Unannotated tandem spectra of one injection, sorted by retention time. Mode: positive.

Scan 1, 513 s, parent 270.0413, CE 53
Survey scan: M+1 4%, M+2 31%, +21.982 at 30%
(92.1103 : 100)
(247.0266 : 43)
(229.0158 : 34)
(270.0418 : 26)
(168.9992 : 10)
(240.3035 : 10)
(92.0015 : 10)

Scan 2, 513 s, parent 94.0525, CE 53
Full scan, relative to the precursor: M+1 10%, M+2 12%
(94.0527 : 100)
(52.0186 : 95)
(53.0264 : 92)
(91.1197 : 70)

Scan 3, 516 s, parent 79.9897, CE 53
(53.0218 : 100)

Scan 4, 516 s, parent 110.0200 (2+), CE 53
(69.0449 : 100)
(92.0022 : 71)
(82.1546 : 33)
(115.5502 : 33)
(139.3964 : 30)
(51.1926 : 28)
(70.9543 : 27)
(69.6089 : 25)
(51.1819 : 23)

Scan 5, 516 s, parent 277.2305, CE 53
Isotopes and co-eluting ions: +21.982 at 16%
(92.1103 : 100)
(139.1193 : 70)
(118.8793 : 2)
(176.0778 : 2)
(93.8728 : 2)
(136.0809 : 2)
(54.9601 : 2)

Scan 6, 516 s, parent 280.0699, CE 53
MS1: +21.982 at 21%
(92.1103 : 100)
(239.0440 : 81)
(280.0704 : 41)
(92.0037 : 33)
(257.0549 : 18)
(91.9984 : 13)
(130.9241 : 8)
(64.0964 : 7)
(77.0050 : 7)
(54.0076 : 7)

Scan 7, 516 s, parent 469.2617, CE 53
(331.1504 : 100)
(92.1103 : 80)
(469.2606 : 32)
(372.1774 : 26)
(193.0394 : 19)
(195.0533 : 15)
(72.9371 : 14)
(90.9479 : 13)
(56.9426 : 13)
(164.0410 : 10)
(118.9836 : 8)
(242.1695 : 8)
(453.0927 : 6)
(84.9239 : 6)
(65.0861 : 6)

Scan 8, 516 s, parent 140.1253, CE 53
(93.1165 : 100)
(92.1103 : 69)
(99.0552 : 23)

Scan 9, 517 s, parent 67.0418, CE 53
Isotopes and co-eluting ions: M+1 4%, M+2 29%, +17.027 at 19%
(51.1941 : 100)
(58.5238 : 81)

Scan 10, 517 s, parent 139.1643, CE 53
(92.1103 : 100)

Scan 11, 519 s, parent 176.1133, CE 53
(129.1048 : 100)
(111.0812 : 43)
(101.0694 : 10)
(98.0777 : 9)
(85.0743 : 5)
(176.1133 : 4)
(100.0934 : 4)
(57.0524 : 4)

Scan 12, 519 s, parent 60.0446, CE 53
(60.0447 : 100)
(51.5454 : 2)
(58.0083 : 2)
(53.5690 : 2)
(55.9707 : 2)
(51.2154 : 2)

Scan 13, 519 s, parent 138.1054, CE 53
(91.1069 : 100)
(75.0757 : 67)
(91.1132 : 20)
(92.1104 : 20)
(120.0949 : 6)
(138.1051 : 4)
(92.0041 : 3)
(112.0609 : 2)

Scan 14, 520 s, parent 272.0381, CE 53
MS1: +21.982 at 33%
(92.1103 : 100)
(92.0024 : 65)
(231.0132 : 63)
(249.0233 : 55)
(272.0411 : 42)
(170.9883 : 28)
(95.8664 : 27)
(156.1579 : 26)
(173.0428 : 25)
(110.0670 : 23)
(98.9487 : 22)
(58.9664 : 19)

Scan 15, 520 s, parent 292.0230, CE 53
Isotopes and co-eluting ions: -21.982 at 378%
(92.0032 : 100)
(215.3550 : 37)
(256.5406 : 36)
(79.5881 : 33)
(89.3270 : 32)
(259.2283 : 30)
(84.4795 : 29)
(71.5085 : 28)

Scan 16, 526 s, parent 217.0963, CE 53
(129.1048 : 100)
(111.0812 : 42)
(176.1134 : 24)
(92.1104 : 21)
(101.0694 : 11)
(98.0776 : 6)
(111.0649 : 6)
(100.0936 : 6)
(57.0523 : 5)
(85.0742 : 4)
(74.0867 : 3)
(140.0796 : 3)
(185.1682 : 3)
(92.9001 : 3)
(195.9949 : 3)

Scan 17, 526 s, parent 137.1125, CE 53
(90.1039 : 100)
(72.0800 : 25)
(90.1089 : 23)
(97.9450 : 18)
(56.9714 : 15)

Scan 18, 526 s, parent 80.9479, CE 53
(54.0343 : 100)
(53.9979 : 40)

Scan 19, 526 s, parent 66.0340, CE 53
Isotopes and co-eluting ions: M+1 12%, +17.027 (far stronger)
(66.0341 : 100)
(57.9281 : 3)
(54.4408 : 3)
(54.4181 : 3)

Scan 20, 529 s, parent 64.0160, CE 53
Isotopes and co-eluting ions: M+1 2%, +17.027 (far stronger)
(64.0185 : 100)
(52.4101 : 34)

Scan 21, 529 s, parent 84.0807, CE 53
(84.0808 : 100)
(56.0499 : 34)

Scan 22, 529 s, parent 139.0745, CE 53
(92.1104 : 100)
(74.0868 : 18)
(61.0647 : 3)

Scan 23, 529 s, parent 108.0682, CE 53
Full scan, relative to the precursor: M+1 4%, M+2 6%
(92.0023 : 100)
(54.4326 : 91)
(78.7028 : 85)
(61.2478 : 83)
(76.4306 : 79)
(80.8731 : 74)

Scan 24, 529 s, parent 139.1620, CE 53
(92.1103 : 100)
(74.0868 : 19)
(61.0647 : 3)

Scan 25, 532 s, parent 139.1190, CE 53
(92.1103 : 100)
(74.0867 : 17)
(139.1187 : 2)
(61.0646 : 2)

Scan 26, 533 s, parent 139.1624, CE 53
(92.1103 : 100)
(74.0867 : 19)
(61.0647 : 3)

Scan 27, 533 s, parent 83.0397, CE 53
(77.2918 : 100)
(69.4675 : 100)
(61.5709 : 94)
(62.9274 : 80)

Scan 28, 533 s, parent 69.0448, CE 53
(69.0449 : 100)
(56.4307 : 2)

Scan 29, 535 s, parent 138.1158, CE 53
(91.1071 : 100)
(92.1105 : 23)
(73.0836 : 19)
(91.1134 : 14)
(75.0757 : 6)
(74.0870 : 5)
(72.0577 : 4)
(60.0842 : 3)

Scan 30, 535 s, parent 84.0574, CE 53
(84.0559 : 100)
(61.8016 : 72)
(60.7032 : 71)
(59.7592 : 69)
(69.2295 : 69)
(65.5685 : 63)
(53.7716 : 60)

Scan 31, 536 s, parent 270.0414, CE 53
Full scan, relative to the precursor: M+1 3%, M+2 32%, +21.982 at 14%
(92.1102 : 100)
(270.0430 : 29)
(247.0259 : 27)
(74.0867 : 25)
(229.0157 : 23)
(90.9031 : 15)
(207.9446 : 12)
(211.7884 : 11)
(119.9744 : 10)
(58.0725 : 10)
(71.1025 : 9)

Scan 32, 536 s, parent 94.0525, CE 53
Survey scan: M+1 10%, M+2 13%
(52.0187 : 100)
(94.0530 : 50)
(67.0419 : 33)

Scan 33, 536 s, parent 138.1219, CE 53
(91.1070 : 100)
(92.1103 : 17)
(73.0834 : 15)
(91.1128 : 15)
(121.0396 : 8)
(75.0757 : 6)

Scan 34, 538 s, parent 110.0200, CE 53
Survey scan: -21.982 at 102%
(69.0448 : 100)
(106.3796 : 34)
(92.6062 : 33)
(76.4898 : 33)
(58.3026 : 32)
(85.6427 : 31)
(54.5099 : 28)

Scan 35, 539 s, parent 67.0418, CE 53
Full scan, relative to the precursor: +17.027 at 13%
(58.7450 : 100)
(51.8121 : 90)
(53.3353 : 89)

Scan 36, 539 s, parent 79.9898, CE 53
(75.8506 : 100)
(65.5389 : 89)
(57.2675 : 86)
(55.8882 : 82)
(51.8647 : 74)

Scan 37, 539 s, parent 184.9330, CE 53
(92.0033 : 100)
(92.5689 : 93)
(57.2947 : 84)
(70.7257 : 80)
(111.2624 : 80)
(183.3051 : 77)

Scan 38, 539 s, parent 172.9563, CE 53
(86.0966 : 100)
(91.9994 : 70)
(51.8989 : 54)

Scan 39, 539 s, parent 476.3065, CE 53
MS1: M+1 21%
(476.3066 : 100)
(459.2799 : 63)
(89.0598 : 53)
(179.1143 : 22)

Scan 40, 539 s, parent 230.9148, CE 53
(133.1036 : 100)
(92.0048 : 97)
(183.9791 : 82)
(58.0005 : 73)
(180.1033 : 72)
(57.9542 : 69)
(50.0253 : 66)

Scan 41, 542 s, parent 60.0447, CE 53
(60.0641 : 100)
(60.0579 : 32)
(60.0811 : 26)
(60.0447 : 13)

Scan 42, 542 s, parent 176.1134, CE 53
(129.1047 : 100)
(111.0811 : 39)
(101.0692 : 8)
(89.9437 : 8)
(54.0612 : 7)
(75.0207 : 7)
(88.9352 : 7)

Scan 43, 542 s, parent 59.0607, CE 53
(55.2107 : 100)

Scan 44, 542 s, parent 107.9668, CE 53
(67.0417 : 100)
(79.0836 : 80)
(92.0017 : 76)

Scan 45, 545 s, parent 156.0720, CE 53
(60.0569 : 100)
(63.0176 : 87)
(109.0634 : 47)
(138.0487 : 35)
(107.0655 : 17)
(156.0722 : 10)
(91.0398 : 8)
(77.0276 : 7)
(78.0673 : 5)
(58.0656 : 2)

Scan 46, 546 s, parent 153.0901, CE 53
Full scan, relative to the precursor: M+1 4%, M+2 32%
(59.0607 : 100)

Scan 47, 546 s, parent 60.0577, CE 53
(60.0641 : 100)
(60.0578 : 34)

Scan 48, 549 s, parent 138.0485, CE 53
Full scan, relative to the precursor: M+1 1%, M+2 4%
(91.0398 : 100)
(63.0177 : 94)
(138.0487 : 49)
(75.0130 : 20)
(61.0020 : 18)
(89.0419 : 13)
(89.0242 : 9)
(57.0523 : 7)
(60.0438 : 7)
(74.0050 : 6)
(109.0504 : 5)
(108.0107 : 5)
(79.0125 : 5)
(78.0364 : 4)
(76.9968 : 4)
(91.1069 : 4)
(94.0317 : 2)

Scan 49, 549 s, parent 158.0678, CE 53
(60.0569 : 100)
(65.0134 : 89)
(111.0592 : 50)
(140.0444 : 32)
(107.0656 : 16)
(158.0678 : 9)
(93.0357 : 8)
(63.0177 : 7)
(78.0673 : 5)
(77.0274 : 5)
(109.0635 : 4)

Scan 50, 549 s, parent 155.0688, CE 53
(59.0536 : 100)
(63.0176 : 93)
(108.0600 : 69)
(137.0454 : 52)
(62.0143 : 44)
(60.0569 : 36)
(59.0600 : 21)
(106.0622 : 17)
(108.0666 : 11)
(109.0636 : 11)
(155.0685 : 11)
(90.0366 : 10)
(77.0276 : 7)
(77.0640 : 6)
(138.0489 : 6)
(107.0655 : 4)
(76.0241 : 4)
(91.0396 : 3)
(88.0385 : 2)
(114.0912 : 2)
(106.0685 : 2)

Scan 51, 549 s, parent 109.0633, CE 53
(63.0176 : 100)
(60.0569 : 39)

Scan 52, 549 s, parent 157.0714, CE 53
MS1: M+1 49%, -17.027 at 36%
(60.0569 : 100)
(64.0170 : 63)
(110.0628 : 37)
(64.0239 : 18)
(139.0476 : 17)
(107.0657 : 17)
(63.0177 : 16)
(110.0698 : 16)
(65.0133 : 13)
(59.0535 : 9)
(64.0099 : 9)
(109.0637 : 9)
(110.0554 : 9)
(92.0389 : 8)
(77.0275 : 8)
(78.0671 : 6)
(61.0631 : 6)
(92.0007 : 5)
(92.0056 : 5)
(92.0466 : 3)
(143.1093 : 3)
(59.0599 : 3)

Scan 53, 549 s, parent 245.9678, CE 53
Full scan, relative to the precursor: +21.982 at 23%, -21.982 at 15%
(91.9998 : 100)
(92.0047 : 82)
(69.9037 : 77)
(127.8928 : 77)

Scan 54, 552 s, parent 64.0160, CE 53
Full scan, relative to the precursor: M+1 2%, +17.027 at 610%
(64.0184 : 100)
(61.0616 : 31)
(52.8537 : 29)

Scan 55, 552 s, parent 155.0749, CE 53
(59.0536 : 100)
(63.0176 : 95)
(108.0600 : 64)
(137.0453 : 48)
(62.0143 : 48)
(60.0569 : 39)
(59.0598 : 18)
(106.0621 : 17)
(90.0365 : 11)
(109.0635 : 10)
(108.0665 : 9)
(77.0274 : 8)
(138.0486 : 7)
(77.0639 : 5)
(76.0240 : 4)
(107.0654 : 4)
(106.0686 : 4)
(91.0398 : 3)
(114.0913 : 2)
(88.0385 : 2)

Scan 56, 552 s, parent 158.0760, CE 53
(60.0569 : 100)
(65.0134 : 84)
(111.0592 : 51)
(140.0443 : 29)
(107.0655 : 15)
(63.0176 : 8)
(93.0357 : 7)
(77.0275 : 7)
(78.0671 : 5)
(109.0636 : 5)

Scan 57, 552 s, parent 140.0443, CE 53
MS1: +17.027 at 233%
(93.0357 : 100)
(65.0134 : 92)
(92.0014 : 69)
(140.0444 : 44)
(62.9977 : 19)
(58.0473 : 14)

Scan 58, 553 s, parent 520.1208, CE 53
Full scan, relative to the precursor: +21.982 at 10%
(365.0562 : 100)
(165.9743 : 67)
(188.9899 : 28)
(60.0571 : 23)
(72.9370 : 16)
(92.0035 : 16)
(88.9143 : 14)
(131.9866 : 13)
(63.0175 : 12)
(90.9477 : 11)
(118.9832 : 11)
(101.9482 : 10)
(55.9347 : 7)
(147.9635 : 7)
(89.0600 : 6)
(503.3113 : 6)
(149.9976 : 6)
(60.0596 : 5)
(56.9425 : 5)
(136.9931 : 4)
(432.3138 : 4)
(116.9356 : 4)

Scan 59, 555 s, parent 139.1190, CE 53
(92.1103 : 100)
(74.0867 : 14)
(139.1192 : 4)
(61.0647 : 3)
(121.0395 : 3)

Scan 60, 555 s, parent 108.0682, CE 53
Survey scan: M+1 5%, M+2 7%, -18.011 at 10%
(63.0177 : 100)
(62.0144 : 66)
(59.0536 : 50)
(96.0421 : 40)
(93.0091 : 40)
(94.8885 : 37)

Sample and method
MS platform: Thermo Q Exactive Orbitrap
Study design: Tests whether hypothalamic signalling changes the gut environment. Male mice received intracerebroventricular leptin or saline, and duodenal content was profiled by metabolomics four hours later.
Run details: run type: blank
Dataset: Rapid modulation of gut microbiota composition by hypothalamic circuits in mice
